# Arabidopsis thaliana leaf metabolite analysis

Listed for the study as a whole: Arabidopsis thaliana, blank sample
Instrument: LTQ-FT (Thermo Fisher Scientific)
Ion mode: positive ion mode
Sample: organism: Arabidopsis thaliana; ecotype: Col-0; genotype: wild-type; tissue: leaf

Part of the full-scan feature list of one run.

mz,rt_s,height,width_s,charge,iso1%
553.261,888,7.5e3,7,-,-
611.287,889,9.8e3,28,-,-
610.266,889,3.8e3,7,-,-
310.000,891,9.4e3,8,-,-
249.206,892,1.9e4,6,-,-
810.386,892,8.2e3,10,-,-
271.188,895,1.2e4,41,-,-
438.117,897,1.8e4,8,-,-
540.612,898,1.2e4,23,-,-
376.042,899,1.2e4,12,-,-
378.028,899,6.5e3,20,-,-
249.207,902,1.3e4,9,-,-
810.386,902,5.4e3,14,-,-
1146.753,906,9.4e3,39,-,-
376.031,908,7.6e3,11,-,-
385.106,909,2.4e4,8,-,-
307.996,910,6.5e3,8,-,-
249.206,915,1.8e4,16,-,-
235.184,915,5.3e3,7,-,-
378.028,917,5.5e3,10,-,-
379.038,918,1.4e4,43,-,-
1120.727,926,9.4e3,14,-,-
818.415,927,7.6e3,5,-,-
226.071,930,2.7e4,4,-,-
416.119,931,1.8e4,5,-,-
432.114,932,3.7e4,9,-,-
953.426,932,1.3e4,11,-,-
478.192,932,1.3e4,8,-,-
607.264,933,1.4e4,9,-,-
376.042,933,1.3e4,26,-,-
310.000,933,1.3e4,12,-,-
229.032,933,1.2e4,4,-,-
378.039,933,1.1e4,13,-,-
467.012,934,2.0e4,7,-,-
466.004,934,1.2e4,5,-,-
451.039,934,1.2e4,7,-,-
609.263,934,9.9e3,21,-,-
657.082,935,1.9e4,5,-,-
249.206,935,1.8e4,30,-,-
437.051,935,1.7e4,6,-,-
385.106,939,2.7e4,8,-,-
438.118,940,2.7e4,20,-,-
810.386,941,7.4e3,6,2,69
236.184,942,2.1e4,11,-,-
1101.641,942,5.7e3,9,-,-
309.004,943,9.5e3,34,-,-
811.919,944,1.9e4,20,-,-
371.121,944,8.9e3,6,-,-
226.072,944,7.9e3,5,-,-
307.996,947,6.0e3,6,-,-
376.041,948,1.3e4,9,-,-
311.001,948,9.1e3,6,-,-
271.188,950,1.4e4,15,-,-
810.887,952,5.6e3,8,-,-
611.287,954,9.7e3,13,-,-
810.387,957,5.5e3,7,-,-
953.427,958,1.4e4,18,-,-
540.612,959,1.4e4,18,-,-
236.185,960,4.4e3,6,-,-
1101.642,961,8.1e3,13,-,-
307.996,961,5.8e3,12,-,-
310.000,964,1.2e4,10,-,-
378.028,964,7.0e3,13,-,-
377.041,966,1.8e4,25,-,-
271.188,968,1.2e4,12,-,-
607.265,968,9.2e3,13,-,-
249.206,969,1.8e4,13,-,-
342.116,969,1.4e4,8,-,-
1139.651,971,2.8e4,13,1,61
311.995,971,2.2e4,101,-,-
1146.754,971,1.2e4,17,1,76
438.117,973,7.7e3,5,-,-
540.612,975,1.2e4,10,3,91
271.188,975,9.6e3,4,-,-
235.177,976,1.5e4,6,-,-
610.294,977,9.1e3,9,-,-
236.185,977,7.1e3,21,-,-
235.184,977,5.5e3,11,-,-
271.188,981,1.1e4,7,-,-
438.118,983,9.1e3,8,-,-
380.034,986,1.9e4,4,-,-
378.039,986,1.1e4,12,-,-
818.411,987,6.9e3,6,-,-
236.184,988,3.0e4,26,-,-
311.995,988,1.7e4,6,-,-
1125.627,988,6.3e3,9,-,-
376.031,988,4.7e3,14,-,-
611.287,992,9.9e3,9,-,-
540.612,993,9.7e3,5,-,-
311.995,999,2.3e4,20,-,-
609.263,1000,8.2e3,57,-,-
236.184,1004,2.4e4,18,-,-
249.206,1004,2.0e4,16,-,-
311.001,1004,9.8e3,18,-,-
1146.754,1005,1.2e4,44,-,-
309.004,1005,1.0e4,33,-,-
376.031,1005,7.1e3,15,-,-
378.028,1005,7.0e3,37,-,-
235.183,1006,2.2e4,5,-,-
810.887,1006,4.9e3,6,-,-
